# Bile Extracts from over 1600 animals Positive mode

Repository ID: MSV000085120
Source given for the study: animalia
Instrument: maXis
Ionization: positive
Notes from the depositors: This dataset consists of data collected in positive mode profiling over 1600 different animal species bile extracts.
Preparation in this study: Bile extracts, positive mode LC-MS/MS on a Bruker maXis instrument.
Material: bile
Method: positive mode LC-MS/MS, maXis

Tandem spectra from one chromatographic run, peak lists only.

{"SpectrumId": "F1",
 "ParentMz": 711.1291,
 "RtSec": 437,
 "mz": [711.1277, 184.0744, 361.0214, 417.0237, 285.0111, 357.0691, 695.1119, 185.0808, 416.0323, 299.0625, 225.0433, 359.0409, 489.0598, 360.0175, 167.0528, 418.0378, 287.0066, 223.0696],
 "rel": [100, 11, 3, 2, 2, 2, 2, 2, 2, 2, 2, 2, 2, 2, 2, 2, 2, 2]}

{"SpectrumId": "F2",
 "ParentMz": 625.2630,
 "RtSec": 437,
 "mz": [622.0297, 623.0316, 625.2620, 538.2521, 565.2483, 540.0095, 539.2537, 566.2469, 466.2346, 451.2131, 503.2483, 477.9956, 558.0152, 475.9887, 393.9643, 541.0035, 522.2670, 455.9820],
 "rel": [100, 38, 32, 26, 18, 18, 10, 10, 9, 7, 6, 6, 6, 5, 5, 5, 5, 5]}

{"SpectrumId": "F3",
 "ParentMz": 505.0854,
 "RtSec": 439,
 "mz": [418.9918, 167.0561, 419.9996, 420.9919, 400.9775, 402.9699, 149.0483, 401.9884, 168.0546, 419.9545, 403.9693, 344.9803, 264.2611, 404.9629, 420.9331, 184.0616, 421.9772, 225.0489],
 "rel": [100, 63, 37, 23, 22, 21, 14, 13, 12, 11, 8, 7, 7, 6, 5, 5, 5, 4]}

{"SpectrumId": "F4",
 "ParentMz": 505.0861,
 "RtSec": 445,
 "mz": [418.9943, 167.0570, 419.9936, 400.9819, 420.9936, 402.9676, 149.0446, 401.9783, 168.0526, 403.9565, 264.2673, 169.0476, 404.9586, 147.0688, 344.9825, 421.9941, 299.0629, 402.9153],
 "rel": [100, 62, 35, 34, 31, 19, 12, 12, 8, 7, 6, 6, 6, 5, 5, 4, 4, 3]}

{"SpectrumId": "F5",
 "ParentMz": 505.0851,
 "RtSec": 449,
 "mz": [418.9941, 167.0556, 419.9924, 400.9821, 420.9924, 402.9548, 402.9797, 149.0480, 225.0444, 401.9855, 404.9608, 264.2658, 299.0573, 403.9706, 184.0671, 168.0652, 418.9007, 489.0247],
 "rel": [100, 60, 43, 36, 26, 15, 14, 13, 9, 8, 7, 7, 7, 6, 6, 5, 5, 4]}

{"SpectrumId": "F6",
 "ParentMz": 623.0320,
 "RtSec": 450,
 "mz": [540.0043, 623.0342, 477.9880, 393.9710, 455.9876, 558.0152, 475.9975, 415.9704, 413.9780, 331.9524, 541.0028, 351.9564, 457.9920, 353.9576, 204.9760, 395.9635, 352.9349, 478.9799],
 "rel": [100, 86, 42, 28, 26, 26, 25, 17, 13, 13, 11, 10, 9, 7, 7, 6, 5, 5]}

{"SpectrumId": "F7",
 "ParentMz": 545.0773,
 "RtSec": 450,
 "mz": [545.0782, 184.0771, 421.0037, 225.0443, 420.9731, 264.2632, 100.0755, 543.3749, 302.0639, 149.1299, 169.0472, 340.2220, 484.2603, 198.9684, 485.1179, 173.1056, 462.2078, 150.0506],
 "rel": [100, 9, 6, 5, 5, 4, 4, 3, 3, 3, 3, 3, 3, 3, 3, 3, 3, 2]}

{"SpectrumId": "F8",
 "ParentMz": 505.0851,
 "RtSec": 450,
 "mz": [418.9928, 167.0559, 419.9916, 420.9925, 402.9673, 400.9853, 149.0434, 401.9872, 344.9786, 403.9643, 421.9942, 404.9673, 264.2656, 225.0453, 168.0577, 299.0683, 147.0672, 384.9473],
 "rel": [100, 50, 31, 23, 23, 22, 12, 10, 7, 6, 6, 5, 5, 5, 5, 5, 4, 3]}

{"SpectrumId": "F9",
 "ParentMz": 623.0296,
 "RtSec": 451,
 "mz": [623.0349, 540.0034, 477.9897, 558.0214, 393.9681, 475.9944, 455.9795, 415.9723, 413.9697, 541.0057, 331.9577, 329.9588, 353.9440, 333.9482, 351.9584, 457.9793, 621.0956, 478.9986],
 "rel": [100, 95, 49, 34, 29, 26, 19, 18, 17, 17, 14, 9, 9, 8, 8, 8, 7, 7]}

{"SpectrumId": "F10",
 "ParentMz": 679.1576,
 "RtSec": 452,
 "mz": [679.1588, 184.0751, 361.0218, 357.0638, 225.0439, 184.0393, 109.1020, 536.9520, 167.0509, 191.1763, 545.0790, 154.0365, 622.0912, 301.0483, 415.0332, 377.2476, 121.1032, 269.9951],
 "rel": [100, 11, 9, 6, 6, 6, 6, 6, 6, 6, 5, 4, 4, 4, 4, 4, 4, 4]}

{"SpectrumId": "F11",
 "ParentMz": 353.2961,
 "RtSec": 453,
 "mz": [184.0733, 264.2659, 265.2725, 185.0766, 125.0015, 256.2666, 104.1014, 266.2769, 351.2100, 124.9625, 101.0304, 186.0965],
 "rel": [100, 44, 11, 5, 5, 4, 3, 2, 1, 1, 1, 1]}

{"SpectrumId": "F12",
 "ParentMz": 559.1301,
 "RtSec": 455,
 "mz": [559.1290, 301.0588, 357.0656, 225.0512, 223.0646, 299.0632, 300.0591, 227.0421, 224.0651, 226.0468, 287.0095, 358.0642, 302.0589, 286.0095, 356.0651, 285.0103, 355.0672, 288.0099],
 "rel": [100, 6, 6, 5, 5, 4, 4, 3, 3, 3, 3, 3, 2, 2, 2, 2, 2, 1]}

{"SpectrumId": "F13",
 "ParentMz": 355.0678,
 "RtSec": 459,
 "mz": [184.0744, 285.0103, 264.2714, 185.0742, 303.0223, 265.2707, 267.0014, 268.9794, 286.0128, 125.0021, 287.0050, 104.1044, 264.2379, 266.2696, 186.0789, 270.9662, 267.9987, 305.0243],
 "rel": [100, 33, 23, 10, 10, 9, 9, 8, 8, 7, 6, 4, 4, 4, 4, 4, 4, 3]}

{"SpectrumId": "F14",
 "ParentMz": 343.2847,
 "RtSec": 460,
 "mz": [184.0736, 264.2643, 185.0703, 124.9932, 265.2737, 184.0225, 95.0770, 143.0081, 341.2891, 232.0570, 249.2423],
 "rel": [100, 67, 11, 8, 6, 6, 5, 4, 4, 4, 4]}

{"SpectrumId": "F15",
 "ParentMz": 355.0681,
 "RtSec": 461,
 "mz": [184.0714, 264.2676, 265.2703, 125.0027, 285.0045, 185.0695, 264.2294, 268.9777, 268.9601, 286.9967, 186.0807, 286.0019, 305.0214, 266.9919, 303.0186, 149.1356, 222.8865, 121.0775],
 "rel": [100, 31, 15, 12, 10, 7, 4, 4, 3, 3, 3, 2, 2, 2, 2, 2, 2, 2]}

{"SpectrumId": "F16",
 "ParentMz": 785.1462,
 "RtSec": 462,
 "mz": [184.0733, 785.1473, 185.0772, 124.9994],
 "rel": [100, 22, 4, 1]}

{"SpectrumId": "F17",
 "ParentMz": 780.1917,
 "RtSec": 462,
 "mz": [184.0736, 299.0611, 146.9838, 167.0583, 418.9998, 223.0655, 416.0321, 359.0303, 185.0732, 344.9626, 415.0411, 264.2793, 360.0327, 420.0037, 725.5607, 355.0453, 361.0272, 355.0766],
 "rel": [100, 16, 15, 15, 13, 12, 10, 10, 9, 8, 8, 6, 6, 6, 6, 6, 6, 5]}

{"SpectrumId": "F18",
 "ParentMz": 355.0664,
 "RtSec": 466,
 "mz": [184.0726, 264.2685, 125.0037, 265.2751, 185.0796, 98.9871, 267.0004, 268.9824, 186.0722, 126.0136, 303.0177, 285.0016, 104.1065, 116.1093],
 "rel": [100, 33, 14, 9, 9, 7, 6, 6, 5, 4, 3, 3, 2, 2]}

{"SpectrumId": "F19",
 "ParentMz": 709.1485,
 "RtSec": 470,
 "mz": [184.0737, 709.1468, 185.0780, 186.0784, 125.0003, 707.1834, 225.0566, 299.0598, 223.0645, 301.0641],
 "rel": [100, 27, 15, 6, 3, 3, 2, 1, 1, 1]}

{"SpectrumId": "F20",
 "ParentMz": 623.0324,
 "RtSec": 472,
 "mz": [540.0001, 623.0320, 477.9906, 558.0136, 393.9695, 475.9916, 413.9725, 535.2695, 331.9546, 455.9817, 415.9593, 540.9974, 621.3099, 457.9831, 621.1109, 351.9668, 536.2664, 373.9599],
 "rel": [100, 92, 48, 40, 28, 25, 24, 23, 22, 20, 13, 12, 12, 12, 12, 11, 8, 8]}

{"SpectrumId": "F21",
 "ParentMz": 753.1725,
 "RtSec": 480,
 "mz": [753.1760, 184.0741, 696.5299, 694.4857, 570.5303, 361.0319, 285.0046, 360.0179, 357.0582, 571.5306, 146.9830, 302.0417, 286.0137, 301.0521, 356.0727, 572.5204, 355.0760, 638.4637],
 "rel": [100, 16, 5, 3, 3, 3, 2, 2, 2, 2, 2, 2, 2, 2, 2, 2, 2, 2]}

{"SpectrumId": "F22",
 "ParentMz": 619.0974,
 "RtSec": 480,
 "mz": [619.0966, 540.0031, 477.9869, 558.0068, 393.9699, 415.9727, 475.9936, 413.9711, 455.9691, 299.0636, 351.9644, 329.9617, 359.0197, 225.0467, 149.0452, 373.9533, 541.0167, 557.9583],
 "rel": [100, 13, 7, 4, 4, 3, 3, 2, 2, 1, 1, 1, 1, 1, 1, 1, 1, 1]}

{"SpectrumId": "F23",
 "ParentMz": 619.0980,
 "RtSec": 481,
 "mz": [619.0980, 540.0063, 477.9892, 393.9674, 558.0183, 475.9876, 455.9861, 331.9504, 413.9742, 289.9374, 415.9691, 300.0633, 361.0270, 457.9842, 333.9491, 351.9531, 541.0261, 395.9678],
 "rel": [100, 14, 5, 4, 4, 3, 3, 3, 2, 2, 2, 2, 2, 2, 2, 1, 1, 1]}

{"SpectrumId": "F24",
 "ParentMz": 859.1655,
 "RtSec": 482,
 "mz": [859.1781, 184.0725, 305.9814, 357.0706, 184.0386, 185.0779, 223.0689, 443.2674, 146.9571, 683.0210, 301.0096, 667.4818, 489.0315, 491.0555, 145.0953, 225.1394],
 "rel": [100, 21, 7, 6, 6, 5, 5, 4, 4, 4, 4, 4, 4, 4, 4, 4]}

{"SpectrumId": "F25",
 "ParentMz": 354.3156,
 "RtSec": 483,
 "mz": [184.0732, 264.2690, 125.0020, 117.0738, 265.2660, 131.0919, 135.0876, 185.0823, 149.0966, 256.2693, 119.0872, 284.9930, 293.2796, 245.2314, 222.2118, 163.1490],
 "rel": [100, 28, 13, 11, 8, 8, 7, 7, 5, 5, 4, 4, 3, 3, 3, 3]}

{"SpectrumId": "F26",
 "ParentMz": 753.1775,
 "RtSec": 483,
 "mz": [753.1685, 184.0726, 146.9836, 570.5156, 694.5145, 696.5264, 619.1025, 572.5534, 361.0175, 167.0611, 571.5320, 359.0170, 417.0349, 361.2721, 355.0737, 358.0560, 371.0831, 299.0438],
 "rel": [100, 34, 12, 11, 10, 8, 7, 6, 6, 6, 5, 5, 5, 4, 4, 4, 4, 4]}

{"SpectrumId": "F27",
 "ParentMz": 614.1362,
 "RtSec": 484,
 "mz": [359.0245, 355.0689, 225.0421, 223.0652, 285.0081, 299.0591, 356.0707, 167.0550, 357.0635, 303.0201, 344.9726, 360.0247, 300.0662, 475.0008, 361.0246, 224.0632, 286.0067, 415.0329],
 "rel": [100, 90, 89, 81, 76, 71, 61, 58, 36, 33, 33, 29, 24, 24, 24, 24, 24, 23]}

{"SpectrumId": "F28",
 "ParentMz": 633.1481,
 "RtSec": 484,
 "mz": [633.1479, 357.0651, 223.0632, 356.0676, 301.0586, 299.0618, 355.0667, 225.0520, 287.0061, 358.0674, 300.0617, 285.0073, 361.0241, 286.0084, 224.0629, 359.0292, 373.0898, 226.0454],
 "rel": [100, 6, 3, 3, 3, 3, 3, 2, 2, 2, 2, 2, 2, 2, 2, 1, 1, 1]}

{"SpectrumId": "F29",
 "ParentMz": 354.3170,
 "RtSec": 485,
 "mz": [285.0097, 184.0728, 303.0166, 286.0076, 264.2651, 268.9833, 268.9696, 225.0397, 287.0014, 266.9920, 267.9922, 342.9763, 304.0163, 125.0009, 265.2737, 343.0071, 117.0714, 269.9772],
 "rel": [100, 44, 36, 28, 23, 18, 17, 15, 14, 14, 9, 9, 9, 9, 8, 7, 6, 6]}

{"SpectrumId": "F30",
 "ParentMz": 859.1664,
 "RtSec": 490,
 "mz": [859.1658, 184.0738, 225.0457, 299.0699, 415.0388, 359.0417, 355.0696, 284.0024, 416.0357, 633.1205, 356.0594, 223.0618, 167.0567, 360.0038, 146.9824, 431.0908, 418.9843, 361.0117],
 "rel": [100, 6, 2, 2, 2, 2, 2, 2, 2, 1, 1, 1, 1, 1, 1, 1, 1, 1]}

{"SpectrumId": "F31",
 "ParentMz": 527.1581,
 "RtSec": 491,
 "mz": [527.1597, 361.0280, 167.0575, 360.0288, 224.0666, 362.0267, 225.0400, 150.0037, 226.0463, 227.0234, 341.0264, 362.9762, 342.2954, 228.0372, 239.0988, 225.0116, 261.0081, 109.1029],
 "rel": [100, 11, 8, 6, 6, 5, 5, 4, 3, 3, 3, 3, 3, 3, 3, 3, 2, 2]}

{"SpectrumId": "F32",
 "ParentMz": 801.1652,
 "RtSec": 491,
 "mz": [184.0736, 299.0633, 239.0932, 167.0571, 225.0424, 418.9973, 355.0643, 185.0773, 359.0306, 475.0115, 419.9921, 360.0252, 168.0593, 356.0689, 149.0453, 303.0239, 801.1556, 285.0087],
 "rel": [100, 15, 12, 10, 9, 8, 8, 7, 7, 5, 4, 4, 3, 3, 3, 3, 3, 3]}

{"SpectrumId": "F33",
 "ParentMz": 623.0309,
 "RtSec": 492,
 "mz": [540.0067, 623.0321, 477.9943, 558.0112, 455.9935, 393.9667, 475.9961, 415.9743, 413.9775, 541.0063, 331.9496, 289.9396, 475.9579, 299.0642, 351.9618, 621.1011, 269.9312, 225.0414],
 "rel": [100, 86, 30, 29, 26, 20, 19, 17, 14, 14, 10, 10, 9, 8, 7, 7, 6, 6]}

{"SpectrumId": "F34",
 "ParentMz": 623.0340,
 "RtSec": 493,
 "mz": [540.0090, 623.0295, 477.9868, 393.9777, 475.9952, 558.0251, 413.9790, 455.9903, 415.9713, 353.9623, 541.0054, 351.9535, 457.9844, 478.9845, 331.9576, 620.0852, 269.9322, 264.2721],
 "rel": [100, 78, 42, 27, 25, 21, 19, 16, 13, 12, 12, 11, 11, 9, 8, 8, 7, 7]}

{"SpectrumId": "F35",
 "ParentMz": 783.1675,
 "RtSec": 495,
 "mz": [184.0737, 783.1674, 185.0772, 146.9839, 326.3026, 301.0607, 356.0674, 299.0644, 223.0633, 355.0458, 357.0711, 224.0675, 355.0783, 361.2581, 430.0830, 542.4931, 360.0302],
 "rel": [100, 50, 4, 2, 2, 2, 2, 2, 2, 2, 2, 1, 1, 1, 1, 1, 1]}

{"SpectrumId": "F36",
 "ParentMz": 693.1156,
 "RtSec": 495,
 "mz": [693.1130, 633.1523, 634.1528, 421.0002, 635.1609, 635.1259, 417.0330, 223.0565, 636.1543, 361.0250, 625.3762, 169.0379, 420.0092, 422.0017, 300.0511, 224.0635, 285.0037, 689.4438],
 "rel": [100, 9, 8, 4, 4, 4, 3, 3, 3, 3, 2, 2, 2, 2, 2, 2, 2, 2]}

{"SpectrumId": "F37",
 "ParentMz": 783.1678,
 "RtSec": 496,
 "mz": [184.0737, 783.1693, 223.0634, 781.1892, 146.9828, 185.0733, 357.0675, 355.0764, 326.3023, 299.0580, 301.0614, 431.0727, 721.4948, 356.0606, 359.0103, 360.0361, 781.0975, 361.2796],
 "rel": [100, 50, 3, 3, 3, 3, 3, 2, 2, 2, 1, 1, 1, 1, 1, 1, 1, 1]}

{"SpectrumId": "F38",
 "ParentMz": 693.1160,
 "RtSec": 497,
 "mz": [693.1253, 635.1446, 633.1604, 634.1450, 633.1331, 146.9825, 184.0744, 638.3806, 631.0676, 637.1508, 625.3211, 374.0654, 502.3376, 691.5031],
 "rel": [100, 20, 12, 11, 10, 9, 8, 7, 6, 6, 5, 5, 5, 5]}

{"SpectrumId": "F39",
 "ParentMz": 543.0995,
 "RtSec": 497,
 "mz": [543.0993, 301.0602, 225.0562, 227.0410, 300.0630, 223.0550, 167.0581, 299.0436, 225.0139, 420.9845, 226.0372, 256.2562, 224.0696, 345.9910, 302.0503, 418.9821, 346.9693, 485.1183],
 "rel": [100, 5, 5, 3, 3, 3, 2, 2, 1, 1, 1, 1, 1, 1, 1, 1, 1, 1]}

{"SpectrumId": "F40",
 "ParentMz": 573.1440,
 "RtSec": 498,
 "mz": [573.1445, 239.0786, 240.0748, 301.0520, 238.0819, 302.0603, 286.9935, 300.0711, 237.0680, 121.0331, 285.0085, 255.0914, 543.4799, 196.1542, 299.0358, 346.7671, 358.0727],
 "rel": [100, 13, 9, 9, 7, 6, 6, 5, 5, 5, 5, 4, 4, 4, 4, 4, 4]}

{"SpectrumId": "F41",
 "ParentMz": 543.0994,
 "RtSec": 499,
 "mz": [543.0983, 228.0339, 300.0582, 167.0555, 226.0475, 301.0605, 227.0374, 302.0506, 225.0351, 311.2924, 324.1133, 283.2601, 223.0539, 285.2801, 299.0524, 373.0654, 346.9775],
 "rel": [100, 4, 3, 3, 3, 3, 3, 2, 2, 2, 2, 2, 2, 2, 2, 1, 1]}

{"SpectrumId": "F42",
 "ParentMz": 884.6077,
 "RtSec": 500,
 "mz": [884.6173, 184.0764, 305.9896, 184.0470, 283.9851, 206.0552, 418.0001, 105.0307, 265.2671, 189.1076, 302.0361, 545.2837],
 "rel": [100, 12, 8, 8, 8, 7, 6, 5, 5, 5, 4, 4]}

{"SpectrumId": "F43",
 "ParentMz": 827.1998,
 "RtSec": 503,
 "mz": [827.1921, 184.0729, 305.9759, 185.0745, 184.0305, 360.0335, 285.0046, 421.0056, 306.9843, 264.2608, 146.9799, 355.0682, 544.2418, 416.0273, 104.1071, 167.0528, 645.4652, 641.5610],
 "rel": [100, 74, 10, 6, 4, 4, 3, 3, 3, 3, 3, 3, 3, 2, 2, 2, 2, 2]}

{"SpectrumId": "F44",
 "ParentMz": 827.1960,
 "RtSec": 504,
 "mz": [827.1948, 184.0752, 305.9838, 185.0733, 146.9846, 357.0565, 359.0514, 416.0332, 306.9771, 645.4786, 765.5247, 824.6434, 299.0446, 633.1506, 223.0662, 418.9964, 225.0594, 414.9496],
 "rel": [100, 47, 7, 6, 3, 3, 2, 2, 2, 2, 2, 2, 2, 2, 2, 2, 2, 2]}

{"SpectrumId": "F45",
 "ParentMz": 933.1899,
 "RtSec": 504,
 "mz": [933.1843, 305.9787, 359.0324, 167.0473, 299.0590, 305.9387, 184.0711, 361.0340, 540.3687, 307.9795, 419.9855, 725.5487, 357.0654, 362.0348, 420.9849, 810.6058, 475.0113, 418.9919],
 "rel": [100, 17, 6, 5, 5, 5, 4, 4, 4, 4, 4, 4, 4, 4, 3, 3, 3, 3]}

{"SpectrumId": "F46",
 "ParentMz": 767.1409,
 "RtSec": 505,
 "mz": [184.0725, 767.1381, 185.0764, 146.9832, 264.2633, 121.1070, 544.2698, 542.4771, 299.1021, 263.1655, 196.0509, 120.9688, 203.1649, 633.1162, 174.1221, 179.0253, 186.0800, 351.2376],
 "rel": [100, 56, 15, 12, 8, 8, 7, 6, 5, 5, 5, 5, 5, 5, 5, 5, 5, 5]}

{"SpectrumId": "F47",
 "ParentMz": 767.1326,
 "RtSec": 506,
 "mz": [767.1376, 184.0747, 185.0803, 357.0711, 627.5221, 420.9828, 419.0051, 264.2605, 223.0562, 765.4650, 765.5837, 490.0529, 585.5380, 373.0817, 439.2013, 355.0447, 167.0574, 299.0513],
 "rel": [100, 51, 9, 6, 5, 5, 5, 4, 4, 4, 4, 4, 4, 4, 3, 3, 3, 3]}

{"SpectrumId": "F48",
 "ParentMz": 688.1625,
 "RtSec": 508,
 "mz": [299.0597, 418.9930, 184.0717, 223.0632, 225.0477, 239.0944, 415.0306, 167.0564, 359.0251, 355.0685, 344.9708, 419.9933, 478.9637, 420.9935, 300.0605, 489.0540, 301.0564, 360.0350],
 "rel": [100, 87, 76, 76, 72, 53, 51, 49, 48, 48, 47, 43, 39, 25, 23, 21, 19, 19]}

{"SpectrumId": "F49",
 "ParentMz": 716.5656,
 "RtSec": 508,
 "mz": [264.2675, 184.0728, 252.2694, 265.2678, 518.4886, 282.2765, 506.4797, 253.2598, 536.4996, 519.4919, 272.2486, 185.0744, 266.2750, 521.5187, 698.5621, 283.2773, 520.4969, 247.2318],
 "rel": [100, 61, 18, 16, 14, 12, 7, 7, 6, 6, 4, 4, 3, 3, 3, 3, 3, 2]}

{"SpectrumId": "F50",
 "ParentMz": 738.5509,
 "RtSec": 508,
 "mz": [738.5461, 184.0741, 556.4768, 464.2606, 601.4918, 601.5292, 185.0805, 575.5128, 557.4935, 597.4697, 243.1738, 208.0677, 598.4816, 276.0358, 735.1637, 109.1071, 201.1673, 375.2217],
 "rel": [100, 40, 7, 4, 4, 3, 3, 3, 3, 3, 3, 3, 3, 3, 3, 3, 3, 2]}

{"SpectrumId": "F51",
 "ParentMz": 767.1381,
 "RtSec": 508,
 "mz": [767.1375, 184.0758, 419.0015, 355.0670, 185.0811, 284.9991, 361.0334, 357.0657, 299.0607, 359.0343, 420.9781, 301.0346, 417.0380, 341.2742, 225.0459, 356.0539, 146.9850, 224.0647],
 "rel": [100, 19, 4, 3, 3, 3, 3, 2, 2, 2, 2, 2, 2, 2, 2, 2, 2, 2]}

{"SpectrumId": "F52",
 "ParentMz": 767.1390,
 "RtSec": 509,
 "mz": [767.1356, 184.0740, 185.0767, 359.0259, 361.0254, 707.1611, 226.9511, 299.0623, 355.0687, 356.0630, 301.0507, 357.0672, 627.5283, 360.0346, 285.0144, 362.0263, 225.0359, 264.2675],
 "rel": [100, 20, 4, 4, 3, 3, 3, 3, 3, 3, 3, 3, 3, 2, 2, 2, 2, 2]}

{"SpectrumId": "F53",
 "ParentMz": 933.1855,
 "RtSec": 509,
 "mz": [933.1879, 415.0384, 355.0715, 416.0351, 305.9770, 359.0266, 421.0030, 356.0643, 299.0651, 357.0771, 418.9925, 360.0356, 167.0581, 707.1840, 429.0942, 417.0366, 708.1700, 357.0511],
 "rel": [100, 2, 2, 2, 2, 2, 2, 1, 1, 1, 1, 1, 1, 1, 1, 1, 1, 1]}

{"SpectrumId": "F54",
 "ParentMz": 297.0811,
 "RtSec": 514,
 "mz": [283.0299, 266.9991, 225.0422, 284.0302, 267.9989, 285.0262, 265.0241, 281.0522, 226.0442, 227.0172, 253.1735, 282.0515, 268.9969, 209.0300, 228.0203, 268.9778, 247.0127, 229.0161],
 "rel": [100, 73, 30, 28, 22, 21, 21, 16, 12, 10, 7, 6, 6, 6, 6, 5, 5, 5]}

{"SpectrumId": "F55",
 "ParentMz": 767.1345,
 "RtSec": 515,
 "mz": [767.1393, 707.1736, 184.0742, 708.1703, 709.1625, 710.1636, 420.9885, 709.0678, 201.1674, 355.0648, 708.0307, 711.1857, 125.0040, 305.0164, 225.0484, 185.0705, 167.0506, 708.9903],
 "rel": [100, 56, 42, 30, 29, 9, 5, 5, 4, 4, 4, 4, 3, 3, 3, 3, 3, 3]}

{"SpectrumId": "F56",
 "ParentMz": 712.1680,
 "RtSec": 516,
 "mz": [709.1680, 710.1678, 708.1703, 712.1641, 264.2646],
 "rel": [100, 63, 12, 10, 1]}

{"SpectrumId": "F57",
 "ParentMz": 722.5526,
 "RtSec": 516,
 "mz": [722.5538, 184.0742, 542.4866, 666.4808, 560.5010, 666.4315, 185.0512, 203.0533, 184.0293, 225.0393, 299.0506, 464.2476, 719.5318, 163.1079, 203.1732, 720.1672, 185.0757, 538.5042],
 "rel": [100, 18, 3, 3, 2, 2, 1, 1, 1, 1, 1, 1, 1, 1, 1, 1, 1, 1]}

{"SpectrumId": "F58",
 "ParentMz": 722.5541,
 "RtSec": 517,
 "mz": [722.5536, 184.0731, 542.4893, 203.0512, 666.4755, 464.2729, 185.0785, 203.0274, 339.2679, 239.0926, 543.4796, 126.0230, 201.1656, 560.5068, 266.2960, 316.1537, 561.4678, 362.2281],
 "rel": [100, 20, 3, 2, 2, 2, 1, 1, 1, 1, 1, 1, 1, 1, 1, 1, 1, 1]}

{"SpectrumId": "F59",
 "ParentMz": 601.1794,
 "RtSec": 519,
 "mz": [601.1787, 301.0598, 299.0612, 167.0527, 300.0594, 357.0587, 227.0454, 345.9774, 302.0596, 225.0441, 361.0191, 417.0303, 287.0100, 169.0527, 285.0178, 544.2498, 283.0518, 346.9582],
 "rel": [100, 11, 8, 6, 6, 3, 3, 3, 3, 3, 3, 3, 3, 2, 2, 2, 2, 2]}

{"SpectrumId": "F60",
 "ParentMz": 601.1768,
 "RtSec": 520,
 "mz": [601.1808, 300.0542, 299.0585, 301.0548, 357.0583, 544.2625, 225.0390, 358.0719, 223.0654, 168.0565, 302.0539, 169.0506, 227.0365, 361.0205, 417.0425, 168.9631, 355.0687, 418.0275],
 "rel": [100, 12, 12, 10, 7, 6, 5, 5, 5, 4, 4, 4, 4, 4, 4, 4, 3, 3]}

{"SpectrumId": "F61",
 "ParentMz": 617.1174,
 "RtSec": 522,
 "mz": [617.1172, 299.0630, 301.0583, 225.0511, 357.0646, 300.0608, 223.0637, 356.0694, 302.0615, 224.0618, 227.0419, 226.0477, 355.0666, 287.0065, 358.0688, 285.0042, 228.0415, 305.0172],
 "rel": [100, 5, 5, 4, 4, 3, 2, 2, 2, 2, 2, 2, 1, 1, 1, 1, 1, 1]}

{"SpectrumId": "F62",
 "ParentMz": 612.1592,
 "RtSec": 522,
 "mz": [299.0591, 223.0632, 355.0691, 225.0423, 300.0594, 356.0674, 285.0070, 224.0646, 226.0422, 281.0503, 301.0583, 357.0646, 297.0763, 373.0770, 227.0375, 303.0186, 167.0539, 283.0271],
 "rel": [100, 63, 53, 52, 24, 17, 12, 11, 10, 10, 10, 10, 7, 6, 5, 5, 4, 3]}

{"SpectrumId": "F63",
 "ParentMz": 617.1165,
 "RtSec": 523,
 "mz": [617.1158, 301.0578, 225.0449, 299.0582, 300.0625, 223.0610, 357.0688, 227.0394, 224.0650, 302.0583, 358.0644, 356.0681, 226.0426, 355.0670, 285.0096, 228.0360, 287.0038, 283.0433],
 "rel": [100, 7, 6, 6, 5, 4, 4, 3, 3, 2, 2, 2, 2, 2, 1, 1, 1, 1]}

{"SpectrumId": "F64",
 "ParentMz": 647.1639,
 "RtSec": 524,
 "mz": [647.1622, 237.0817, 301.0543, 239.0767, 238.0815, 264.2607, 357.0683, 299.0523, 225.0525, 355.0731, 356.0727, 300.0504, 287.0047, 285.0110, 526.2534, 167.0566, 286.0107, 361.0149],
 "rel": [100, 9, 8, 7, 6, 5, 5, 5, 4, 4, 4, 4, 4, 4, 4, 4, 3, 3]}

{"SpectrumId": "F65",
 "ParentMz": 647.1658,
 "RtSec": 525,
 "mz": [647.1658, 355.0674, 357.0646, 264.2556, 237.0810, 300.0607, 299.0537, 528.2554, 358.0714, 238.0758, 184.0732, 303.0179, 526.2335, 301.0545, 287.0093, 356.0657, 167.0599, 264.2209],
 "rel": [100, 19, 19, 15, 11, 10, 10, 10, 9, 9, 8, 8, 7, 7, 7, 7, 6, 6]}

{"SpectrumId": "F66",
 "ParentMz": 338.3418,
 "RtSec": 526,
 "mz": [338.3368, 100.0781, 135.1180, 97.0967, 111.0816, 136.1179, 135.0030, 185.8877, 296.1363, 102.0983, 130.1292],
 "rel": [100, 77, 70, 55, 46, 43, 41, 40, 36, 36, 35]}

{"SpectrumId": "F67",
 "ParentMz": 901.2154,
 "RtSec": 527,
 "mz": [901.2136, 599.5026, 184.0797, 326.0422, 601.5176, 355.0731, 358.0505, 822.6454, 303.0239, 290.0216, 653.6053, 415.0263, 305.9663, 776.6021, 313.2697, 767.1502, 360.0303, 359.0213],
 "rel": [100, 11, 4, 4, 4, 4, 3, 3, 3, 2, 2, 2, 2, 2, 2, 2, 2, 2]}

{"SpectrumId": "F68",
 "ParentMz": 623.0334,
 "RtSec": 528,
 "mz": [540.0074, 623.0327, 477.9868, 620.1191, 558.0131, 393.9704, 455.9862, 621.1149, 475.9879, 331.9491, 415.9748, 413.9718, 541.0045, 351.9484, 540.9694, 333.9535, 289.9388, 478.9830],
 "rel": [100, 76, 48, 34, 32, 21, 20, 19, 19, 19, 18, 17, 13, 12, 12, 11, 11, 10]}

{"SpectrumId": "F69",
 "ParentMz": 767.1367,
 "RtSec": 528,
 "mz": [767.1354, 623.5073, 184.0749, 223.0609, 337.2707, 167.0551, 624.5041, 357.0701, 419.9931, 356.0697, 544.2620, 627.5239, 420.9799, 299.0604, 418.9914, 464.2756, 491.0577, 239.0898],
 "rel": [100, 2, 2, 1, 1, 1, 1, 1, 1, 1, 1, 1, 1, 1, 1, 1, 1, 1]}

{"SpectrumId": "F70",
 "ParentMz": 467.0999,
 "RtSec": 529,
 "mz": [467.1042, 184.8844, 225.0432, 226.0347, 135.0084, 300.0660, 136.0089, 465.2372, 411.0985, 239.1859, 176.0750, 162.0723, 351.2964],
 "rel": [100, 4, 4, 3, 3, 3, 2, 2, 2, 2, 2, 2, 2]}

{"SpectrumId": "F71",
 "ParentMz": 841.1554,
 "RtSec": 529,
 "mz": [841.1576, 184.0728, 299.0645, 223.0626, 360.0217, 355.0575, 356.0694, 419.9988, 167.0545, 359.0302, 838.4762, 476.0067, 490.0436, 225.0548, 358.0691, 420.9962, 227.0392, 491.0697],
 "rel": [100, 5, 3, 3, 2, 2, 2, 2, 2, 2, 1, 1, 1, 1, 1, 1, 1, 1]}

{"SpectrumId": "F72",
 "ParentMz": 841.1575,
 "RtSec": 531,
 "mz": [841.1539, 184.0728, 355.0682, 361.0305, 184.0503, 299.0704, 264.2677, 167.0572, 357.0688, 371.1026, 838.4770, 359.0321, 418.9871, 838.5191, 356.0526, 707.1556, 373.0803, 416.0194],
 "rel": [100, 12, 6, 5, 5, 4, 4, 3, 3, 3, 3, 3, 3, 3, 3, 3, 3, 2]}

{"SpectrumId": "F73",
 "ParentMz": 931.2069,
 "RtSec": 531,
 "mz": [931.2103, 356.0699, 357.0722, 299.0583, 355.0695, 223.0609, 372.1046, 305.9688, 429.0924, 300.0615, 359.0342, 373.0704, 301.0597, 374.0869, 626.5121, 360.0274, 371.0910, 358.0830],
 "rel": [100, 7, 7, 6, 5, 4, 4, 4, 4, 3, 3, 3, 3, 3, 3, 3, 3, 2]}

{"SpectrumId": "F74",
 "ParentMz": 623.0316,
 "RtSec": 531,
 "mz": [540.0060, 623.0360, 477.9742, 558.0190, 393.9714, 415.9742, 455.9819, 475.9994, 331.9563, 539.9279, 620.1186, 557.9694, 540.9962, 457.9784, 373.9687, 351.9565, 621.1074, 413.9755],
 "rel": [100, 98, 40, 27, 24, 24, 19, 19, 19, 19, 15, 15, 10, 9, 9, 9, 8, 8]}
